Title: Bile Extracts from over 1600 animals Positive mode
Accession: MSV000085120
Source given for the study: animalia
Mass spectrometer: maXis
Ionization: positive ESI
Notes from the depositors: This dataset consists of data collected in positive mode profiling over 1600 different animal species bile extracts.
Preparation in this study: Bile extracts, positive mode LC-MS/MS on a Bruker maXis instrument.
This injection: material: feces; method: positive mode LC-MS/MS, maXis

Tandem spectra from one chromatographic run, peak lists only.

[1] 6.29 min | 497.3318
127.0492(23)  133.0613(56)  173.0568(100)  190.0866(23)  225.0505(38)
242.0733(17)  308.2550(54)  319.2695(33)  495.3367(51)  497.3351(85)

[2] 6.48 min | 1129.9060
135.1168(8)  149.1295(12)  177.1682(8)  249.1877(12)  341.2834(16)
345.2407(9)  359.2906(100)  360.2933(27)  455.3330(8)  687.4106(10)

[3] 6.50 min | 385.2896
95.0836(4)  147.1097(4)  159.1195(4)  160.1027(4)  161.1315(4)
173.1037(5)  367.3394(4)  383.2721(7)  383.3410(52)  385.2891(100)

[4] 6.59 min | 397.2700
107.0805(6)  109.1030(5)  135.1124(6)  145.1036(5)  147.1195(8)
149.1324(7)  157.1012(5)  189.1637(7)  311.2939(5)  397.2724(100)

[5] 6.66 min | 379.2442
95.0896(7)  107.0862(7)  133.0994(7)  149.1349(8)  159.1183(7)
171.1158(6)  178.1290(6)  377.2287(9)  377.3218(6)  379.2425(100)

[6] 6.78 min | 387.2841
95.0812(5)  119.0861(7)  145.1001(7)  149.1348(10)  187.1273(7)
215.1711(6)  369.2839(12)  385.2713(20)  385.3573(93)  387.2858(100)

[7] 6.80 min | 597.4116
99.0428(44)  123.0454(52)  309.2410(38)  403.3539(44)  503.2460(100)
504.2479(39)  521.2581(45)  553.2817(69)  565.2451(40)  597.4052(41)

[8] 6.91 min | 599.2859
312.2242(8)  505.2537(11)  523.2714(10)  555.2947(100)  556.2983(33)
581.2646(8)  596.4569(34)  597.4243(12)  597.4562(14)  599.2863(29)

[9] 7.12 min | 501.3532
121.1045(1)  184.0709(1)  463.3181(21)  464.3206(2)  466.3360(1)
467.3288(1)  467.3533(2)  498.3651(3)  499.3736(12)  501.3528(100)

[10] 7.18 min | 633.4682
145.0965(5)  147.1182(5)  319.2262(13)  335.2169(5)  337.2342(100)
338.2362(19)  353.2289(9)  615.4029(5)  630.4485(4)  631.4573(19)

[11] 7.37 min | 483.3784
109.1030(11)  163.1516(10)  191.1785(26)  203.1820(17)  217.1959(22)
235.2065(13)  425.3694(12)  480.3551(15)  481.3624(61)  483.3741(100)

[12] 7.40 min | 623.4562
311.2185(11)  335.2187(17)  339.2135(20)  415.9713(7)  455.9893(7)
477.9859(16)  540.0068(31)  558.0150(11)  621.4459(28)  623.4523(100)

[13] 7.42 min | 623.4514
311.2219(13)  335.2177(16)  339.2129(26)  415.9665(10)  455.9898(13)
477.9879(17)  540.0053(50)  558.0192(17)  621.4492(36)  623.4531(100)

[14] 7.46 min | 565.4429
293.1475(2)  293.2084(29)  294.2129(5)  295.2245(18)  296.2293(4)
298.2685(2)  523.2652(2)  539.2889(2)  563.4166(5)  565.4424(100)

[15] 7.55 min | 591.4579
293.2070(21)  294.2118(3)  321.2385(20)  322.2415(4)  589.4167(1)
591.4580(100)

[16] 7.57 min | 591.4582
109.1010(1)  293.2070(24)  294.2161(4)  321.2399(21)  322.2397(6)
589.4080(3)  591.4562(100)

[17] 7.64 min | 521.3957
184.0743(5)  483.3685(4)  501.3535(6)  502.3560(6)  502.4965(18)
503.3668(4)  503.4994(6)  518.3932(5)  519.3641(45)  521.3926(100)

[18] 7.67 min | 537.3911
264.2687(18)  282.2778(27)  285.1789(8)  299.1625(6)  519.3813(7)
520.5004(8)  521.3943(11)  535.2681(100)  535.3821(19)  537.3908(41)

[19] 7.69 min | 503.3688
131.0934(2)  137.0608(3)  485.3523(9)  486.3629(3)  500.3512(3)
501.3542(50)  503.3685(100)

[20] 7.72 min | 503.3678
137.0599(4)  161.0578(2)  483.3086(3)  483.3460(5)  485.3556(20)
486.3602(8)  500.3387(3)  501.2543(2)  501.3540(25)  503.3671(100)

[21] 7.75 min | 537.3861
435.2512(7)  437.2676(8)  447.2167(7)  449.2318(8)  507.2755(14)
508.2515(8)  509.2896(20)  510.2897(7)  535.2673(100)  537.3890(6)

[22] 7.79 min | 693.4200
461.2924(2)  675.2672(1)  675.4077(21)  676.4157(6)  677.4253(2)
689.5121(3)  690.5135(11)  691.4041(3)  691.5184(19)  693.4189(100)

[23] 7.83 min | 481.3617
145.0983(7)  147.1188(6)  177.1660(8)  187.1518(5)  201.0565(7)
203.1852(5)  218.0401(19)  479.3065(11)  479.3514(17)  481.3610(100)

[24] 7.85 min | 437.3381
107.0883(4)  133.1050(4)  147.1189(4)  189.1634(4)  203.1809(5)
377.2880(4)  420.3571(5)  435.3047(5)  435.3517(4)  437.3362(100)

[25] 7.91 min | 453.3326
107.0848(10)  120.0920(7)  135.1177(7)  217.1165(26)  435.3136(11)
450.3110(9)  450.4065(100)  451.3159(33)  451.4100(83)  453.3331(62)

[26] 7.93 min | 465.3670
109.1009(10)  151.0780(12)  159.1170(12)  164.0428(13)  166.0555(20)
177.0895(12)  354.3430(12)  463.3236(13)  463.3797(13)  465.3629(100)

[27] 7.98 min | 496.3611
156.0299(33)  170.0443(66)  171.0305(100)  209.0467(31)  223.0637(36)
227.0932(55)  241.1055(26)  269.1028(30)  297.1312(25)  353.1972(25)

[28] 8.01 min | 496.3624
156.0287(48)  165.0195(27)  170.0450(81)  171.0300(100)  213.0756(23)
223.0658(23)  227.0929(34)  237.0737(22)  251.0930(22)  255.0914(25)

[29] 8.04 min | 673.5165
165.0930(2)  184.0743(2)  209.1140(2)  367.3140(4)  655.5023(2)
656.5051(2)  670.4680(2)  670.5049(2)  671.4783(6)  673.5143(100)

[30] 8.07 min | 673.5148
165.0863(3)  184.0738(4)  227.1317(2)  655.4819(3)  655.5220(2)
656.5178(2)  670.4436(3)  671.4496(9)  671.4893(6)  673.5162(100)

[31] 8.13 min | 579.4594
206.1572(2)  295.2225(15)  296.2286(3)  307.1504(2)  307.2242(33)
308.2245(5)  577.3939(3)  577.4257(4)  579.4575(100)

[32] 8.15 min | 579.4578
165.1260(2)  206.1545(2)  225.0744(3)  295.2220(15)  296.2262(3)
307.2237(31)  308.2256(6)  310.1218(2)  577.4259(6)  579.4575(100)

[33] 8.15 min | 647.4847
107.0858(1)  159.1182(1)  161.1276(1)  479.3389(1)  564.2737(3)
631.4616(1)  644.4553(1)  645.4107(2)  645.4787(7)  647.4855(100)

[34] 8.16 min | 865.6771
421.2355(5)  427.3543(4)  437.3347(5)  441.3503(2)  577.4450(10)
578.4422(3)  581.4355(6)  863.5463(4)  863.6552(7)  865.6741(100)

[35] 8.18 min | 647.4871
333.2322(8)  335.2138(10)  537.2205(5)  537.2438(6)  564.2599(12)
579.4419(5)  631.4570(5)  645.2625(7)  645.4641(34)  647.4818(100)

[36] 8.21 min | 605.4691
199.0225(3)  285.1814(2)  307.2238(28)  308.2286(5)  321.2396(16)
322.2393(3)  587.4424(2)  589.4596(7)  603.4415(8)  605.4723(100)

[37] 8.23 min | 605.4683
285.1827(6)  307.2242(30)  308.2269(6)  321.2427(12)  573.4246(4)
587.4434(8)  589.4568(13)  590.4550(4)  603.4330(12)  605.4651(100)

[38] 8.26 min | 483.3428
135.1165(3)  159.0848(2)  161.0929(3)  229.1308(2)  313.2112(4)
449.3351(3)  464.3746(2)  480.3504(4)  481.3627(20)  483.3438(100)

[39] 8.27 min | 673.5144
149.1320(2)  303.3074(2)  321.3137(4)  338.3408(11)  347.2879(5)
494.4918(6)  655.5027(2)  670.5131(2)  671.5017(37)  673.5165(100)

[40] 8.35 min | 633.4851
107.0893(8)  121.0895(6)  147.1189(6)  185.1338(6)  601.4515(9)
613.4335(6)  615.4822(9)  630.4683(13)  631.4695(60)  633.4806(100)

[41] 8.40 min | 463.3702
125.0605(13)  127.0772(17)  137.0581(12)  139.0755(100)  151.0756(12)
177.0949(28)  193.1217(13)  347.3291(19)  417.3735(27)  445.3682(25)

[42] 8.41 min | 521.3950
161.1281(5)  189.1638(5)  253.0689(5)  445.3704(4)  483.3471(6)
518.3726(4)  518.3996(5)  519.3103(5)  519.3745(20)  521.3940(100)

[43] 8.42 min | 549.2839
434.2458(3)  435.2498(7)  447.2156(7)  461.2283(3)  520.2524(4)
521.2855(14)  522.2850(6)  523.3041(5)  532.4827(3)  549.2847(100)

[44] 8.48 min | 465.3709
109.0999(9)  121.1040(13)  145.0997(9)  147.1100(9)  165.0894(9)
167.0712(11)  175.1103(9)  463.2981(10)  463.3652(22)  465.3672(100)

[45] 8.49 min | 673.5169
243.1329(2)  245.1548(4)  417.2687(2)  606.4874(2)  606.5141(3)
655.4995(3)  670.5012(9)  671.3510(3)  671.4976(49)  673.5179(100)

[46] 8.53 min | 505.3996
135.1182(3)  421.3438(4)  454.3768(3)  461.3366(4)  462.3320(3)
465.3462(3)  502.3685(3)  503.3128(3)  503.3534(5)  505.3991(100)

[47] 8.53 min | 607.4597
295.2205(3)  307.2221(5)  323.2251(3)  587.4445(6)  589.4284(8)
589.4656(9)  590.4640(4)  604.4354(7)  605.4504(53)  607.4647(100)

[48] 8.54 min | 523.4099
217.1136(12)  285.1833(5)  299.1981(6)  483.3448(13)  484.3483(6)
503.3932(4)  505.4000(13)  506.4040(8)  521.3904(34)  523.4094(100)

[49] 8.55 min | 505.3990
243.0570(4)  444.3687(6)  461.2899(4)  461.3359(7)  462.3394(4)
465.3717(8)  502.3584(8)  503.3562(11)  503.4029(6)  505.3997(100)

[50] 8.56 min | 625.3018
491.2138(8)  535.2661(8)  540.0100(15)  593.2695(28)  594.2779(12)
622.0303(100)  622.4542(12)  623.0300(29)  623.4594(24)  625.3003(34)

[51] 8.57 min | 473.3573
139.0306(8)  190.0846(18)  191.0699(8)  203.0312(9)  401.3014(21)
402.3098(15)  456.3495(11)  471.3337(15)  471.3713(14)  473.3607(100)

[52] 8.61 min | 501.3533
235.0629(3)  461.3391(3)  483.3668(1)  485.3567(1)  498.3954(6)
498.5135(2)  499.3398(4)  499.3674(5)  499.3921(6)  501.3539(100)

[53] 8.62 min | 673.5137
233.1517(2)  397.1607(4)  463.3565(3)  521.4025(3)  653.4935(3)
655.5108(3)  670.4384(3)  670.4899(3)  671.4980(49)  673.5153(100)

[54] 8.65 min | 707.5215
165.0919(16)  235.1295(13)  675.4813(11)  687.4949(13)  689.5100(16)
704.4944(26)  704.5458(29)  705.5114(100)  705.5494(71)  707.5268(89)

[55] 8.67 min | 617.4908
123.1093(7)  199.1427(6)  333.2003(7)  361.2020(7)  540.0076(13)
558.0071(7)  614.4319(6)  615.3553(9)  615.4721(68)  617.4863(100)

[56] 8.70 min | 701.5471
252.2675(10)  264.2674(100)  265.2709(26)  282.2721(15)  284.2923(9)
522.5206(29)  540.5269(6)  698.5059(13)  699.5276(33)  701.5486(85)

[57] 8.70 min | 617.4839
133.1040(7)  335.2181(8)  539.9989(8)  558.0073(6)  614.4207(5)
614.4720(5)  615.3461(6)  615.4013(16)  615.4739(41)  617.4875(100)

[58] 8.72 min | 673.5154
259.1693(1)  317.2050(1)  353.2454(2)  397.2744(1)  608.5128(1)
655.5010(2)  670.4257(2)  670.5071(3)  671.5012(24)  673.5160(100)

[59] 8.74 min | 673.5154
285.1806(6)  353.2431(6)  421.3098(2)  505.3702(3)  655.5115(4)
656.5091(3)  657.5139(3)  670.4779(3)  671.5004(22)  673.5169(100)

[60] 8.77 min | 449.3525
187.0757(100)  197.0972(38)  199.0770(38)  211.1119(47)  213.0900(38)
221.0903(32)  225.0912(71)  235.1060(37)  239.1049(33)  253.1237(60)

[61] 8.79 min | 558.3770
262.2504(3)  263.2535(5)  280.2636(6)  281.0649(4)  298.2741(3)
555.3824(4)  556.3772(5)  556.4119(4)  556.4653(4)  558.3762(100)

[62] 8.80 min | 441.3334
109.0996(9)  123.1227(9)  133.1035(19)  173.0184(32)  175.0351(40)
178.0879(16)  193.0471(7)  215.1436(16)  439.3359(8)  441.3304(100)

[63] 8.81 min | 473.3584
147.0451(6)  175.0373(9)  245.1480(14)  441.2505(7)  441.3313(100)
442.3342(36)  443.3389(4)  473.3543(6)

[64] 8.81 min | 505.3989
121.1010(4)  153.0567(3)  207.0932(3)  232.1316(4)  245.1366(4)
278.2128(3)  443.3509(3)  502.4123(4)  503.3753(18)  505.3987(100)

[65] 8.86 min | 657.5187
399.2513(1)  401.2606(1)  463.3486(1)  531.4067(1)  639.4851(1)
640.4935(1)  654.5087(1)  655.3622(1)  655.5010(5)  657.5187(100)

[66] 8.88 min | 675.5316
285.1855(4)  369.2424(4)  655.5054(5)  657.5198(9)  658.5270(5)
672.4977(11)  673.5115(64)  675.5305(100)

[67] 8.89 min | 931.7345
469.3315(13)  485.3596(100)  486.3612(36)  487.3597(8)

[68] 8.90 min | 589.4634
109.1023(6)  269.1919(7)  317.2088(6)  347.2558(18)  348.2636(5)
520.4588(5)  586.4427(8)  587.3823(8)  587.4343(32)  589.4639(100)

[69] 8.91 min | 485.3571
121.1036(8)  135.1095(12)  143.0972(7)  202.1276(7)  217.0459(68)
218.0488(10)  283.2010(26)  483.3542(8)  483.3841(25)  485.3588(100)

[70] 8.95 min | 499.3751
189.0501(5)  203.0727(5)  231.0647(6)  233.0326(4)  233.0776(100)
234.0825(15)  454.3392(16)  455.3346(6)  457.3626(4)  499.3724(65)

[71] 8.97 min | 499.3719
231.0664(10)  233.0770(100)  234.0807(12)  454.3394(26)  455.3288(7)
455.3519(7)  457.3542(8)  467.3558(7)  497.3577(21)  499.3725(58)

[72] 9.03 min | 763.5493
147.0398(6)  225.1112(4)  318.1795(41)  319.1854(8)  759.5556(6)
759.5878(7)  760.5768(9)  761.4703(5)  761.5629(19)  763.5468(100)

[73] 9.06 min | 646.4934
578.5074(100)  579.4136(6)  579.5143(29)  580.5186(7)  643.4437(6)
643.4897(7)  644.4748(11)  644.5168(9)  644.5797(4)  646.4857(12)

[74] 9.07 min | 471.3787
215.0894(5)  215.1398(100)  216.1438(13)  469.3361(5)  471.3753(55)

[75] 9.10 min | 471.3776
99.0832(6)  178.0905(6)  215.0742(7)  215.1403(100)  216.1436(22)
222.0714(7)  428.3532(14)  469.3092(6)  469.3730(8)  471.3778(88)

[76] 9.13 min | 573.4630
254.2807(7)  266.2841(17)  284.2919(30)  285.2980(8)  333.2457(10)
534.5165(13)  552.5305(22)  553.5355(18)  571.4357(13)  573.4612(100)

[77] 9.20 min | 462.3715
204.1029(4)  226.1154(5)  232.1361(8)  400.3582(28)  401.3561(10)
428.3575(22)  429.3538(8)  430.3553(5)  444.3463(4)  462.3721(100)

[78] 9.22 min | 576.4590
165.0928(10)  173.1103(9)  202.1669(8)  334.2333(12)  558.4064(10)
558.4919(10)  573.4702(29)  574.4163(14)  574.4684(38)  576.4575(100)

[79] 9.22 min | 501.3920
235.0421(6)  235.0945(100)  236.0967(20)  245.1548(20)  246.1625(5)
441.3331(6)  499.4061(7)  501.3879(32)

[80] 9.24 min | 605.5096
321.2471(3)  323.2534(52)  324.2560(13)  602.5146(3)  603.4434(7)
603.4933(15)  603.5353(17)  605.5058(100)

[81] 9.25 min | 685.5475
135.1191(4)  165.0920(16)  187.1225(8)  215.1177(9)  261.1187(17)
397.3108(7)  548.5012(8)  682.5143(13)  683.5301(40)  685.5480(100)

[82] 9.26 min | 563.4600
284.2902(4)  307.2233(63)  308.2252(12)  561.4156(3)  561.4595(6)
563.4559(100)

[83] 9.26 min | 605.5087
165.0926(10)  181.1251(6)  323.1890(6)  323.2499(66)  324.2523(12)
351.2373(4)  602.5192(3)  603.4961(20)  603.5353(24)  605.5101(100)

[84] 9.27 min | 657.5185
165.0904(24)  181.1338(8)  227.1355(21)  233.1519(7)  301.2071(4)
573.4625(4)  592.5229(17)  593.5271(3)  655.4999(61)  657.5168(100)

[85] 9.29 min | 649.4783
164.9164(2)  204.1119(12)  206.1573(2)  395.2559(3)  468.3553(23)
469.3586(7)  578.5127(3)  646.4963(2)  647.5074(5)  649.4777(100)

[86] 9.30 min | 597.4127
165.0943(8)  304.1793(7)  314.1855(6)  318.1831(9)  322.1949(11)
367.2634(12)  594.4282(11)  594.5281(12)  595.4589(32)  597.4078(100)

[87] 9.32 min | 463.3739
105.0462(3)  105.0727(3)  121.1008(5)  163.1550(3)  201.1665(3)
204.0931(4)  234.1190(5)  430.2961(4)  430.3460(3)  463.3733(100)

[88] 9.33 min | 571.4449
164.9217(15)  177.0524(9)  266.2794(10)  282.2806(10)  284.2932(18)
300.2923(11)  552.5325(20)  569.4222(10)  569.4683(11)  571.4486(100)

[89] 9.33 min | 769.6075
205.1143(4)  245.1532(5)  411.2924(4)  413.3052(5)  511.3451(6)
752.6158(4)  765.5881(4)  766.5740(12)  767.5699(24)  769.6054(100)

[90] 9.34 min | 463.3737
95.0799(3)  189.1653(3)  299.0569(3)  336.2632(2)  400.3240(3)
400.3533(3)  428.3566(4)  430.3257(4)  460.3539(3)  463.3706(100)

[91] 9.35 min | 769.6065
465.3565(6)  509.3286(5)  511.3333(9)  592.5593(5)  751.5956(7)
766.5358(8)  766.5780(8)  767.4892(11)  767.5850(43)  769.6097(100)

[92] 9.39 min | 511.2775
142.9382(100)  216.0747(13)  283.2614(19)  438.3023(13)  438.3444(21)
468.3591(12)  481.3353(13)  481.3703(19)  482.3804(12)  483.3889(37)

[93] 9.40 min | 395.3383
109.1036(5)  135.1166(4)  149.1369(5)  161.1313(4)  187.1221(65)
188.1263(8)  189.1599(4)  213.1400(4)  380.3242(6)  395.3396(100)

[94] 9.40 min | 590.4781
142.9382(10)  333.2346(4)  347.2261(5)  347.2678(8)  348.2433(14)
556.4362(4)  571.4578(4)  587.4557(6)  588.4665(9)  590.4747(100)

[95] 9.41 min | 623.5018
367.2598(100)  368.2567(39)  393.9663(13)  477.9670(9)  540.0100(46)
558.0224(19)  621.4352(16)  621.4849(27)  621.9030(14)  623.5020(78)

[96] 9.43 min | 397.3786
95.0880(8)  135.1162(14)  149.1307(12)  161.1319(11)  163.1480(16)
187.1227(96)  188.1221(18)  257.2246(9)  380.3107(11)  395.3399(100)

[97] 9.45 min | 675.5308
301.2124(9)  303.1945(11)  371.2600(12)  606.5398(40)  607.5462(16)
657.5261(21)  658.5255(11)  672.5253(11)  673.5081(42)  675.5271(100)

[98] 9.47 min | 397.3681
109.0636(6)  174.1164(5)  187.1228(100)  188.1281(13)  199.1230(5)
200.1265(4)  213.1381(5)  382.3301(9)  395.3392(12)

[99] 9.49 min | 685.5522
95.0876(7)  135.1152(5)  282.2828(5)  310.1743(5)  329.2422(7)
343.2334(5)  669.5064(6)  682.5580(20)  683.5300(49)  685.5529(100)

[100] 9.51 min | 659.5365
641.5367(2)  656.5111(6)  657.5204(38)  659.5356(100)
